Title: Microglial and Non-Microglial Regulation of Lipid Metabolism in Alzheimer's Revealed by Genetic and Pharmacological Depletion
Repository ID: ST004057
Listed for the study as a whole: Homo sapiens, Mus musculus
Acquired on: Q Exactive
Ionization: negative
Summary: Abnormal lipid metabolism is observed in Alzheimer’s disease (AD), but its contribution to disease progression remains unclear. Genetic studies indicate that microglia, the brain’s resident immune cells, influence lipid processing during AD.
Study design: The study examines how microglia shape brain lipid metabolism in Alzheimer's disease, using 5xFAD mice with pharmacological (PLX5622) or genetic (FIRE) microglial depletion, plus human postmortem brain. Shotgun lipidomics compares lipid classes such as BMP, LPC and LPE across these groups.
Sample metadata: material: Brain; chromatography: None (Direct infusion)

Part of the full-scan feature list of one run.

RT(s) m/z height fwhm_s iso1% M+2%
196 747.432 5.9e4 4 - -
196 952.927 5.7e4 9 - -
196 858.924 5.6e4 5 - -
196 851.609 5.5e4 61 - -
196 807.569 5.2e4 12 - -
196 675.938 5.0e4 6 - -
196 783.529 4.9e4 3 - -
196 850.520 6.0e4 8 - -
197 718.525 5.9e4 4 - -
197 858.654 5.0e4 16 - -
197 746.408 4.9e4 10 - -
198 955.926 5.2e4 9 - -
199 542.371 5.2e4 6 - -
200 779.559 1.8e5 26 - -
200 843.527 1.2e5 17 - -
200 681.440 6.6e4 17 - -
200 925.921 5.4e4 23 - -
200 833.501 5.0e4 14 - -
200 633.501 4.9e4 10 - -
201 588.953 8.6e4 11 - -
201 845.543 5.3e4 14 - -
201 571.108 5.0e4 13 - -
203 840.562 8.5e4 17 - -
203 916.506 4.8e4 3 - -
204 576.951 6.7e4 8 - -
204 946.577 5.7e4 5 - -
204 851.493 5.1e4 34 - -
205 887.551 4.0e5 17 - -
205 812.513 1.6e5 14 - -
205 776.552 1.4e5 27 - -
205 793.555 9.4e4 13 - -
205 958.916 6.8e4 11 - -
206 765.523 1.7e5 26 - -
206 800.496 1.4e5 17 - -
206 858.618 1.1e5 17 56 -
206 692.939 1.0e5 4 - -
206 800.477 9.7e4 13 - -
206 844.602 8.4e4 13 - -
206 675.938 6.9e4 12 67 -
206 805.471 6.2e4 54 - -
206 775.931 5.5e4 26 - -
206 780.408 5.3e4 16 - -
206 810.941 4.9e4 42 - -
206 827.515 6.1e5 17 - -
206 742.535 2.8e5 17 - -
206 748.523 2.6e5 12 - -
206 524.275 2.6e5 15 - -
206 787.526 2.4e5 17 - -
206 729.559 2.0e5 15 22 -
206 793.595 1.8e5 17 - -
206 814.549 1.7e5 17 50 -
206 805.511 1.6e5 17 - -
206 767.516 1.5e5 17 66 -
206 530.299 1.5e5 17 - -
206 812.533 1.5e5 17 - -
206 830.543 1.4e5 17 - -
206 774.480 1.3e5 18 - -
206 780.512 1.2e5 14 - -
206 793.530 1.1e5 12 - -
206 746.428 1.0e5 15 32 -
206 528.306 8.1e4 14 - -
206 819.546 8.1e4 4 - -
206 817.611 7.4e4 17 - -
206 859.520 7.3e4 14 - -
206 872.634 5.6e4 27 - -
206 689.482 5.6e4 21 - -
206 833.517 5.3e4 10 - -
206 820.602 4.9e4 26 - -
206 632.507 4.9e4 9 - -
207 738.503 2.1e5 17 - -
207 821.625 1.1e5 15 - -
207 909.544 1.0e5 17 - -
207 806.566 8.5e4 16 - -
207 809.588 6.7e4 14 - -
207 757.591 6.4e4 13 - -
207 715.564 6.2e4 11 - -
207 809.562 5.6e4 14 - -
207 806.499 5.6e4 9 - -
208 875.924 4.9e4 18 - -
208 654.556 5.5e4 27 - -
209 816.571 2.0e5 17 - -
209 709.940 5.7e4 11 - -
210 851.608 5.0e4 9 - -
210 846.498 9.1e4 14 - -
210 752.556 7.0e4 29 - -
210 604.513 6.1e4 49 - -
210 681.500 5.0e4 9 - -
210 904.594 4.8e4 5 - -
211 872.516 5.3e4 5 - -
212 754.512 5.8e4 15 - -
212 946.577 4.9e4 7 - -
212 756.588 1.5e5 17 - -
212 792.933 8.3e4 8 - -
212 848.591 7.9e4 12 - -
212 721.500 6.6e4 17 - -
212 987.916 6.2e4 30 - -
212 952.928 5.6e4 6 - -
212 779.477 5.3e4 3 - -
213 822.537 9.7e4 16 - -
214 850.567 6.9e4 4 - -
214 834.575 5.3e4 8 - -
214 718.526 5.2e4 10 - -
214 641.525 5.1e4 15 - -
215 798.556 2.7e5 17 - -
215 748.523 2.4e5 5 - -
215 780.564 1.2e5 16 - -
215 509.953 1.1e5 3 - -
215 709.940 7.5e4 4 - -
215 795.530 6.6e4 6 - -
215 838.536 5.5e4 8 - -
215 752.496 1.6e5 17 - -
215 763.521 8.5e4 17 - -
215 782.563 7.9e4 18 - -
215 806.499 4.8e4 5 - -
216 823.540 6.0e4 5 - -
216 527.444 5.7e4 18 - -
216 944.507 5.1e4 11 - -
216 531.302 4.9e4 7 - -
219 812.533 1.7e5 8 - -
219 838.632 9.8e4 17 - -
219 784.482 8.3e4 8 - -
219 746.556 5.5e4 9 - -
219 626.948 5.2e4 3 - -
220 833.516 5.4e4 21 - -
221 814.719 5.9e4 7 - -
221 958.917 5.5e4 7 - -
222 761.513 9.8e4 8 - -
222 850.518 6.7e4 14 - -
222 834.575 5.0e4 8 - -
223 832.498 8.1e4 9 - -
223 724.429 5.1e4 6 - -
223 795.530 6.4e4 8 - -
224 851.608 5.5e4 9 - -
224 746.556 4.9e4 7 - -
225 748.523 2.6e5 13 - -
225 659.943 8.7e4 5 - -
225 856.496 6.2e4 8 - -
225 886.441 5.7e4 6 - -
225 781.473 5.5e4 4 - -
225 632.508 5.4e4 10 - -
225 786.927 5.0e4 4 - -
225 752.556 6.8e4 17 62 -
227 936.915 5.3e4 21 - -
227 759.936 5.0e4 10 - -
227 625.941 4.9e4 3 - -
229 946.577 4.8e4 3 - -
229 787.526 1.6e5 3 - -
229 876.665 7.7e4 4 - -
232 597.426 1.0e5 4 - -
233 795.530 6.9e4 4 - -
234 822.558 1.1e5 7 - -
234 987.916 5.7e4 18 - -
234 751.425 5.0e4 4 - -
234 970.937 4.9e4 5 - -
236 632.507 5.4e4 7 - -
237 787.526 1.8e5 7 - -
238 576.951 6.6e4 8 - -
